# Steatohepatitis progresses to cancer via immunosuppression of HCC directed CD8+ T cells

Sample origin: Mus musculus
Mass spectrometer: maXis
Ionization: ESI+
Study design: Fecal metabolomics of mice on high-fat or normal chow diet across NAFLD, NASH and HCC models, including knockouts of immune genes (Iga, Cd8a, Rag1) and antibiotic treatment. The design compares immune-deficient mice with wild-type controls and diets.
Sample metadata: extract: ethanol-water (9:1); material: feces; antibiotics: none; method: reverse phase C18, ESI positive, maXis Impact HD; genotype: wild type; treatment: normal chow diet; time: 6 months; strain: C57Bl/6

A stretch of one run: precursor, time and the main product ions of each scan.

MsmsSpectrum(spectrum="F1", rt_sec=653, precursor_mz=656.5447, x=[133.1078,137.0606,149.1254,179.1437,188.8314,203.1857,216.9713,231.0771,235.7877,243.1996,250.2126,261.2195,262.2328,277.0436,279.0255,279.2278,298.2415,307.2597,308.9915,315.1492,315.2519,316.2513,325.2788,337.2350,338.2390,347.2571,400.2678,477.2682,481.2657,491.7964,511.4140,617.4886,636.5129,637.5073,653.3333,653.4279], h=[15,11,7,16,9,10,8,7,9,9,7,19,8,8,7,25,10,27,8,9,34,8,12,100,27,21,8,7,10,10,9,9,7,7,10,11])

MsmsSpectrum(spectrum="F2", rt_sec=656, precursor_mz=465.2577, x=[137.0536,172.1172,185.0710,191.0699,201.1350,210.0949,226.0602,229.1312,248.1118,263.1200,268.1521,297.2197,331.1399,341.3127,346.2534,347.1747,349.2143,359.1667,372.1803,375.1993,376.1217,387.2041,389.2244,401.2232,402.2247,409.1912,416.2470,417.2601,431.2728,432.2692,448.2758,449.2188,462.4330,463.3488,463.3780,465.2568], h=[5,4,6,4,4,4,4,10,7,15,3,4,4,5,3,5,6,7,4,9,3,8,4,11,5,4,4,5,21,19,4,5,6,4,4,100])

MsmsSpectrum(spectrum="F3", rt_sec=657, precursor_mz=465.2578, x=[79.0597,174.0917,189.1023,200.0871,201.1131,202.0371,216.1371,229.1275,230.1374,248.9947,263.1225,263.2707,283.1871,285.2657,299.1343,308.1548,311.1757,331.1470,331.1815,346.1775,347.1717,351.2015,359.1755,375.2034,376.2505,381.1624,387.1796,388.2190,390.2238,401.2192,409.1898,431.2674,432.2700,445.3741,463.4362,465.2563], h=[6,5,5,6,9,5,6,5,9,5,17,5,5,5,6,9,5,5,5,5,6,6,6,6,4,7,5,4,6,16,5,33,9,5,9,100])

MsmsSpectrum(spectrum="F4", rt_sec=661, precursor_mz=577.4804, x=[85.0297,85.0687,86.0978,87.0434,95.0829,109.0992,123.1187,134.9453,136.9934,177.1641,203.1850,204.0897,216.1106,218.9814,243.0621,247.2535,262.2202,281.0020,288.0692,308.1953,347.1752,358.2618,387.3183,458.3529,475.2457,475.4455,514.3885,555.5272,557.4584,558.4682,574.4656,575.3427,575.3865,575.4259,575.5230,577.4874], h=[8,11,8,8,9,8,8,16,9,8,10,14,9,10,9,11,13,8,8,8,10,9,8,8,9,8,10,11,11,12,13,15,14,12,8,100])

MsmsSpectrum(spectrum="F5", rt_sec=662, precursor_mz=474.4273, x=[137.0600,143.0741,145.0611,151.0768,173.1146,177.0929,190.0942,201.1111,215.1058,228.0852,267.2140,273.2128,281.1318,317.0658,335.2476,346.2035,347.9865,377.7256,381.8463,387.3272,390.2813,400.8498,411.2188,429.2181,439.3965,445.4103,451.5417,456.4225,457.2695,457.3976,458.3946,463.7684,471.3285,472.3325,472.3762,474.4250], h=[6,6,5,4,6,5,5,6,6,5,5,4,5,7,5,5,4,6,4,4,4,5,4,5,4,6,6,4,7,22,12,5,7,12,4,100])

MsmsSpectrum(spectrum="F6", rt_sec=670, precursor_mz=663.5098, x=[184.0685,194.2018,239.2034,240.0688,247.1193,251.0334,252.2301,253.2155,253.2668,255.1548,268.2620,270.2738,294.2758,312.2860,339.2880,370.2069,439.2071,495.2672,506.4874,520.7274,521.4868,522.4876,523.4905,524.4246,524.5035,525.3591,525.5102,551.3298,552.3452,597.4004,659.3587,660.4845,660.5289,661.4034,661.5001,663.5060], h=[2,2,5,3,2,2,4,3,4,3,2,2,4,8,3,2,4,10,3,3,2,100,29,3,21,4,7,4,4,3,4,4,5,3,5,36])

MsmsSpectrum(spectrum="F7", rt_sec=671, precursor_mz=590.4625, x=[123.0778,123.1150,156.9429,176.1144,190.9990,280.0991,290.2490,290.9600,294.1129,295.1245,299.1368,308.1337,309.1335,322.1400,336.1638,357.2845,365.1965,378.1958,379.1983,420.2498,421.2503,434.2602,477.3258,490.3242,513.3592,516.3137,518.3660,522.3074,554.4963,574.4196,575.4558,587.3478,587.3851,587.4303,587.5496,590.4566], h=[7,4,4,4,4,4,4,4,7,6,4,9,7,13,5,5,4,5,4,7,6,6,4,4,4,4,5,4,4,4,6,5,6,7,5,100])

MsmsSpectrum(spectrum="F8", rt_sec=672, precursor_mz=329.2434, x=[79.0556,112.9987,169.0001,190.1143,224.8641,234.8980,240.2693,244.1186,244.1732,261.8960,263.8878,268.2721,281.2525,283.2826,299.9384,300.2419,310.3048,311.2608,327.1729,327.2352,329.2423], h=[6,6,4,5,4,4,4,6,4,3,7,7,4,5,6,6,4,6,5,4,100])

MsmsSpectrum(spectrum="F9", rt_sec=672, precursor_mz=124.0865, x=[123.0912,123.9640,123.9995,124.0387,124.0866], h=[11,6,3,49,100])

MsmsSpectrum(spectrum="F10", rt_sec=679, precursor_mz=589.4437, x=[120.0803,165.0956,166.0903,189.1553,230.1469,235.0059,254.1483,273.1634,277.2180,278.1239,279.3112,294.1216,295.1174,301.1530,308.1234,335.9256,337.1943,337.2318,378.2077,420.2598,427.3415,468.2908,490.1151,518.3024,527.3978,532.4042,570.3922,574.4495,576.4277,586.1710,586.4507,586.5053,587.3289,587.4208,587.5459,589.4430], h=[4,5,5,5,4,4,4,4,4,5,5,6,6,37,12,4,6,6,9,8,4,5,4,4,4,5,4,7,5,4,5,6,10,15,8,100])

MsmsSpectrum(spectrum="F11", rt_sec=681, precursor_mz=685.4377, x=[93.9009,144.0634,145.1041,175.1357,184.0703,186.1226,197.0188,216.0660,231.1743,254.1972,257.2093,270.1711,295.2321,339.2271,348.2969,467.1650,467.7660,540.5255,541.4305,541.5257,543.4358,545.4195,552.3249,572.3945,587.4678,622.8984,650.3459,664.3499,664.4929,665.4567,682.4432,682.4846,682.9651,683.4536,683.5229,685.4364], h=[2,2,2,2,2,2,3,2,2,2,2,2,2,2,2,2,2,3,2,3,2,2,2,3,2,2,2,2,2,3,5,5,2,2,4,100])

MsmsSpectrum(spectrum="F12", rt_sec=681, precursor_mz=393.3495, x=[83.0875,84.0925,85.1028,139.1497,142.0763,145.0139,157.1024,159.1156,175.1474,182.0256,185.1355,197.9509,199.1503,201.1636,203.1749,205.0449,215.1749,215.9390,236.0942,257.2253,259.0825,259.1685,271.2456,287.2780,296.2543,300.0826,309.2583,321.0429,321.2810,344.2072,347.2598,370.7380,373.3145,390.3774,391.3350,393.3480], h=[100,17,14,32,10,10,11,20,11,10,18,12,10,10,12,13,10,13,12,12,13,11,11,11,14,13,44,20,12,13,48,12,10,14,11,67])

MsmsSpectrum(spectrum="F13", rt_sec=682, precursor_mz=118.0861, x=[101.0618,118.0863], h=[7,100])

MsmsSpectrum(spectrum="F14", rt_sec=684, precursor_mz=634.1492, x=[151.0298,216.1400,223.0656,224.0613,225.0442,226.0474,227.0386,228.0466,267.9961,269.0002,277.2169,281.0518,282.0716,285.0075,286.0117,287.0046,301.0598,355.0656,356.0677,357.0691,358.0676,359.0656,361.0197,362.0229,371.0920,372.0999,373.0976,374.1024,375.1089,376.0853,447.1173,617.4638,631.4494,631.5291,632.4680,634.1516], h=[3,6,6,8,9,3,6,3,4,4,3,4,2,2,3,8,6,3,12,11,6,3,3,3,4,8,5,13,4,4,3,3,4,3,3,100])

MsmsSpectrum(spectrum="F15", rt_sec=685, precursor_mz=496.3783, x=[111.1164,163.1494,173.0963,188.1076,202.1184,206.1708,208.1117,210.1292,216.1428,217.1489,218.1522,226.1256,228.1362,236.2421,268.1642,279.0063,279.2334,280.2395,285.2019,296.1981,310.2137,368.2231,378.2768,384.2379,398.2713,422.7057,437.3145,452.3226,453.3178,456.2483,477.1416,480.3483,494.3673,494.4019,494.4479,496.3774], h=[3,3,4,3,4,3,4,4,4,8,4,3,6,3,3,3,4,4,3,3,4,4,3,4,6,3,4,8,3,3,3,9,4,3,3,100])

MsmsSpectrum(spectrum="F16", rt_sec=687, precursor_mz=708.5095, x=[98.9839,131.9108,184.0739,185.0802,201.1665,204.0965,299.2536,313.2726,315.2451,365.2817,383.1396,384.1509,439.2014,440.2071,488.1233,494.6715,495.0968,495.2620,496.2734,523.4664,551.3262,552.2811,552.3257,607.3920,608.3954,609.3961,663.0653,663.4572,664.4527,665.4625,701.6761,705.4811,705.5762,706.5272,706.5825,708.5100], h=[5,5,100,8,6,6,5,6,5,7,8,8,45,15,6,6,6,53,21,7,53,6,13,43,20,7,5,75,26,10,6,14,6,33,12,100])

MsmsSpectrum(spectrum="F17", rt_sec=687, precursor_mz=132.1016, x=[86.0975,87.1010,88.0055,110.0168,111.0200,116.9667,121.9640,132.1002], h=[91,8,9,9,9,17,4,100])

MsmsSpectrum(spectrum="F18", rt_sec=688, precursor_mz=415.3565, x=[85.1029,86.0287,93.0737,95.0885,107.0856,119.0876,149.1313,151.0164,161.1002,161.1318,167.1366,184.0745,205.0191,219.1384,235.1760,255.2045,261.2566,280.2133,281.0950,289.1377,289.2563,325.0004,325.2629,327.2707,366.7407,374.3391,379.2861,380.7204,385.2314,394.6906,397.3531,403.7439,407.2266,413.3056,413.3826,415.3568], h=[10,6,13,14,7,8,14,9,10,6,8,6,7,8,6,7,8,6,7,11,8,8,6,6,9,6,7,7,8,9,20,9,9,16,10,100])

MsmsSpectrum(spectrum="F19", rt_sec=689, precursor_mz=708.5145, x=[175.1348,184.0720,185.0737,186.0694,194.9970,228.1407,251.0446,327.0772,353.1614,356.1972,356.2823,383.1429,385.3506,410.7688,439.2059,440.2035,443.3662,445.3196,483.3251,495.2662,496.2709,497.2626,523.4651,551.3289,552.3278,607.3941,608.3932,663.4574,664.4650,665.4563,688.2844,705.5289,705.5837,706.4608,706.5403,708.5085], h=[6,100,13,5,5,5,6,13,5,7,5,15,5,5,36,8,6,7,6,74,21,6,7,36,24,46,31,58,16,14,5,13,5,7,52,47])

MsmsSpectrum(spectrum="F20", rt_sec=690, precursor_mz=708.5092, x=[165.0948,184.0721,185.0730,211.0929,251.0525,274.1539,313.2636,327.1879,354.0811,378.3425,383.1357,384.1402,410.3237,439.1970,440.2007,441.2123,448.1375,495.2635,496.2775,523.4625,539.5134,551.3281,552.3364,565.5535,607.3864,608.3873,663.4019,663.4547,664.4597,667.2730,672.5676,691.4985,705.4103,705.5090,706.5381,708.5133], h=[4,100,11,4,5,6,6,5,4,5,20,5,6,18,6,5,5,51,15,9,4,39,7,6,29,15,10,64,26,4,4,5,7,9,34,68])

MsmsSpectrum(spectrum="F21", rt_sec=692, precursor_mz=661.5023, x=[97.1034,119.0688,160.0809,175.1375,232.1285,273.2203,301.2167,318.0767,327.0957,327.2264,360.9497,365.1690,383.1384,385.2700,417.2293,439.1977,440.2062,481.4717,495.2596,496.2814,497.2562,498.4790,519.3411,522.4977,523.4758,551.3279,552.3177,607.3881,608.4009,609.3925,630.8815,658.4742,658.5078,659.4982,659.5341,661.5027], h=[6,6,8,6,6,7,7,7,6,7,8,8,24,7,8,15,21,7,35,16,8,31,7,7,9,23,7,43,11,8,7,12,9,7,9,100])

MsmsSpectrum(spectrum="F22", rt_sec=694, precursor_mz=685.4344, x=[123.1170,133.1020,143.0025,155.1071,184.0744,216.1355,226.0411,237.9904,263.2329,295.2198,299.2562,310.3070,333.1940,357.2716,403.2473,438.3202,473.9796,526.5826,531.5398,539.5234,540.5216,541.5283,553.3373,554.3541,559.5872,598.8788,610.3826,616.1572,682.5291,683.3687,683.4174,683.5652,685.4355], h=[1,1,1,1,2,1,1,1,1,1,1,1,1,1,1,1,2,1,1,1,2,3,1,1,1,1,1,1,2,1,2,2,100])

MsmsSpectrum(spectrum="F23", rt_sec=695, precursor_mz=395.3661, x=[81.0700,82.0759,83.0881,85.1071,107.0860,116.0688,125.1297,133.0865,133.1039,135.1110,137.1310,139.1503,140.9907,145.0770,145.0992,147.1176,153.1714,159.1163,160.1243,165.1661,169.0021,173.1326,174.9898,184.0709,189.0020,199.1454,201.0410,243.9364,269.2313,290.3065,291.2701,379.3387,392.2527,393.2099,393.3405,395.3665], h=[6,8,9,10,6,6,6,8,12,7,8,6,9,7,19,8,8,14,9,7,8,8,7,14,7,8,6,6,6,7,7,7,6,13,9,100])

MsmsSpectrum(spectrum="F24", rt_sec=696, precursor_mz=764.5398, x=[101.0714,102.0710,155.0110,165.1339,184.0720,211.2058,216.0609,229.2187,252.2913,254.2560,255.2570,280.2672,283.2245,284.2299,285.2409,286.2445,287.2473,297.2420,311.2578,388.2603,424.2456,425.2448,426.2617,427.2617,438.2607,452.2796,461.4317,531.4948,533.9247,672.4965,754.5176,760.5791,761.5310,761.6038,762.5023,762.6006], h=[82,7,2,2,33,4,3,3,2,4,3,2,16,8,100,21,3,7,2,2,6,3,69,13,5,3,2,2,2,9,2,6,4,8,3,3])

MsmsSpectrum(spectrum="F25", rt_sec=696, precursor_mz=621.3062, x=[83.0832,95.0289,105.0744,122.0976,172.1222,184.0998,197.1241,201.0022,233.9576,288.9012,289.1781,298.1096,321.2393,389.3242,402.1742,446.2190,447.2152,460.2271,461.2374,475.2077,481.4171,482.4192,482.4435,533.2604,561.2899,562.2729,564.2455,576.4354,593.2814,604.4781,605.4700,610.4341,618.4469,619.3831,619.4886,621.3092], h=[6,7,7,7,6,6,6,6,5,5,6,5,9,6,8,7,5,12,9,10,15,8,11,7,10,14,7,5,8,5,19,6,9,9,60,100])

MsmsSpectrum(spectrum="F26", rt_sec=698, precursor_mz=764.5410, x=[95.0869,101.0714,102.0733,184.0722,186.0724,251.0695,251.2024,283.2245,284.2402,285.2430,286.2446,287.1596,287.2457,297.2427,299.2613,313.1839,313.2779,339.2613,339.2873,413.2578,424.2417,426.2647,427.2661,428.2655,438.2516,454.2917,560.0530,663.4388,672.4930,673.4753,693.5659,760.5828,761.5135,761.5883,762.5792,764.5474], h=[4,100,5,31,4,3,2,15,4,54,16,3,6,3,4,2,4,3,3,2,6,26,4,3,9,4,3,4,5,4,3,9,3,8,4,7])

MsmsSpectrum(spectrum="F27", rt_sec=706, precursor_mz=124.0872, x=[108.0430,124.0876], h=[1,100])

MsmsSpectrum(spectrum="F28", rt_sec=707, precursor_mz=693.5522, x=[229.7962,262.1826,266.2807,280.2960,284.2955,285.2796,308.3013,309.2901,326.3023,327.3115,439.1934,533.5048,534.5283,535.5252,551.5030,552.5349,553.5404,554.5453,557.4564,690.4500,690.5019,691.4956,693.5590], h=[2,2,3,2,4,2,2,2,3,3,2,2,10,3,8,100,36,7,3,4,3,8,53])

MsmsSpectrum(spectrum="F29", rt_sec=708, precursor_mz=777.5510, x=[89.0458,184.0744,204.0971,216.0529,258.1181,258.1501,271.2299,279.8531,299.0645,317.1070,336.2307,355.0748,365.2675,366.2737,391.2799,393.2978,405.1998,420.1416,434.2391,435.2750,436.2759,437.2913,446.3596,576.5147,588.1752,624.9655,633.5159,634.0416,655.1188,663.4489,693.9852,729.7014,774.4501,775.5408,775.5887,777.5503], h=[2,25,2,4,2,2,3,3,5,2,2,5,17,3,4,2,3,2,4,9,7,3,2,3,2,2,2,3,2,3,4,3,3,4,4,100])

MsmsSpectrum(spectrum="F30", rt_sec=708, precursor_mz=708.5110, x=[123.1189,184.0716,318.3404,327.0779,328.0733,383.1378,384.1472,432.2791,439.2065,440.2092,441.2173,481.0873,495.2682,496.2667,523.4918,542.5195,547.3571,551.3299,552.3354,553.3289,568.5221,568.5539,569.5550,607.3898,608.3973,609.4070,625.3951,663.4544,664.3470,664.4545,665.4614,705.5056,705.5614,706.5135,706.5543,708.5131], h=[2,15,2,10,3,14,5,2,23,9,3,2,46,17,2,3,2,50,15,2,2,2,2,45,25,3,2,63,2,30,4,3,2,4,6,100])

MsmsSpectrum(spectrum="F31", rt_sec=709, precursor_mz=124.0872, x=[81.0721,103.9418,112.8880,120.9549,122.0995,124.0873], h=[2,2,3,2,2,100])

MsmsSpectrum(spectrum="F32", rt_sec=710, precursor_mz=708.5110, x=[124.9978,184.0706,185.0739,196.0620,251.0478,307.1072,327.0779,357.2202,376.2927,383.1367,384.1479,385.1444,439.2034,440.2067,441.2079,495.1878,495.2635,496.2683,551.3278,552.2828,552.3318,553.3456,564.5331,568.5367,607.2743,607.3890,608.3945,609.3984,663.4548,664.3900,664.4546,665.4648,705.4767,705.6054,706.5421,708.5121], h=[2,11,3,2,5,4,15,2,3,23,9,4,35,10,6,2,67,18,44,3,22,3,3,2,3,58,20,7,73,3,43,3,4,2,7,100])

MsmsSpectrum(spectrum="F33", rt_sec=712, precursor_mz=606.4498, x=[119.0852,155.0084,183.1742,201.1818,216.1331,216.1696,226.2195,243.2020,253.2171,257.2100,258.2136,265.2523,266.2593,271.2224,279.2659,282.2688,309.8648,327.3029,336.2328,337.1668,338.1987,350.2466,364.2647,366.2056,372.1895,380.2110,447.3169,465.4295,466.4377,568.4507,588.4421,603.3786,603.4246,603.4988,604.5128,606.4552], h=[4,4,5,7,4,5,9,13,4,100,24,6,7,11,4,6,6,4,8,8,4,56,5,12,4,6,4,29,18,4,5,8,8,21,10,91])

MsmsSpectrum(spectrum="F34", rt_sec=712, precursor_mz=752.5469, x=[184.0709,225.2193,250.0470,268.2635,271.1978,271.2268,285.2380,286.2513,297.1635,297.2411,298.2496,299.2575,300.2636,301.2612,305.8793,311.2564,313.2715,314.2851,346.1575,390.2868,412.2458,426.2665,428.6787,438.2676,440.2790,441.2782,454.2908,455.2955,495.2734,502.3275,551.3273,660.4973,695.4530,749.4897,749.5733,750.5265], h=[100,5,4,4,7,35,19,4,4,21,4,41,7,6,4,5,49,5,4,5,25,7,4,20,29,10,17,5,5,5,4,6,4,5,6,5])

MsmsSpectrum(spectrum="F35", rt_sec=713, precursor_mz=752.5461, x=[74.9204,81.0322,87.0562,125.0034,184.0733,268.2680,271.2294,285.2437,297.2433,298.2458,299.2594,300.2601,311.2599,313.2683,314.2784,321.1167,350.2532,390.2678,397.3905,412.2443,426.2653,427.2807,438.2577,439.2606,440.2760,441.2810,454.2917,455.2927,496.2680,607.2723,660.5006,743.5447,749.2398,749.4589,749.5170,750.4066], h=[5,7,7,10,100,8,28,26,24,7,25,5,4,19,6,7,6,6,5,34,11,4,26,7,14,10,26,12,7,5,9,5,5,6,8,6])

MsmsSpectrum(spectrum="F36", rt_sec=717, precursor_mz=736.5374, x=[107.0842,184.0736,185.0751,186.0795,187.1481,210.1224,227.1893,230.9791,237.0944,246.1307,247.1751,264.2617,283.2359,285.2445,306.2793,316.7743,342.6572,450.2945,481.3760,483.3058,495.4309,495.4669,496.2748,496.4497,520.7282,554.5059,555.5173,573.5454,595.4666,596.4802,680.4337,732.5571,733.0073,733.5488,734.5676,736.5359], h=[1,50,3,3,1,2,2,2,2,2,2,2,2,2,3,2,2,2,2,1,4,2,2,2,2,4,2,2,6,3,1,3,2,8,9,100])

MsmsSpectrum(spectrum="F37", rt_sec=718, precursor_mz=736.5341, x=[108.0889,111.0850,125.0003,184.0741,185.0813,190.1237,192.1391,265.2679,267.2685,278.9971,285.2471,302.9936,304.2686,306.2719,361.2680,368.3401,472.1689,482.3108,495.4381,496.4511,498.7324,556.4634,593.4684,595.4708,596.4831,667.3419,692.4279,713.1105,732.5565,733.4128,733.5600,733.9538,734.3956,734.4916,734.5728,736.5359], h=[2,2,3,23,5,2,2,2,2,2,2,2,3,2,3,2,2,3,4,2,2,3,3,11,3,2,3,2,4,2,11,2,3,3,4,100])

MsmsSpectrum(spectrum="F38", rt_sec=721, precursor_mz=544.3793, x=[145.0888,172.0740,173.0836,186.0901,188.1037,201.1154,202.1190,216.1375,217.1399,234.1499,401.3060,542.4222,544.3831], h=[2,4,6,6,4,33,9,100,13,3,2,2,8])

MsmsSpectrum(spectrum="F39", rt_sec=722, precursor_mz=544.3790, x=[93.0694,140.1396,145.0631,146.0905,157.0905,161.9995,172.0752,173.0830,173.1309,184.0812,184.8671,186.0899,201.1147,202.1239,214.9617,216.1027,216.1383,217.1403,218.1525,220.1228,240.9550,261.0895,282.2870,322.9817,340.2084,343.1483,359.2853,508.6157,541.3828,541.4603,541.5408,542.3068,542.3655,542.3931,542.4416,544.3794], h=[2,2,3,3,9,2,4,8,2,3,3,4,42,4,2,8,100,6,6,3,2,3,4,3,3,2,2,3,3,4,3,2,4,5,3,13])

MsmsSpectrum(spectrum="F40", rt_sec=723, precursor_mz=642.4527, x=[81.0694,165.1266,202.1264,279.2242,306.1475,307.2558,321.2375,322.2408,325.2706,335.1555,336.1562,347.2543,348.1582,348.2570,350.1779,364.1857,404.2215,472.2869,624.4408,625.4476,639.4590,639.5128,640.4338,642.4522], h=[2,2,3,3,3,3,40,6,7,3,3,100,2,21,2,2,7,7,11,2,3,2,2,12])
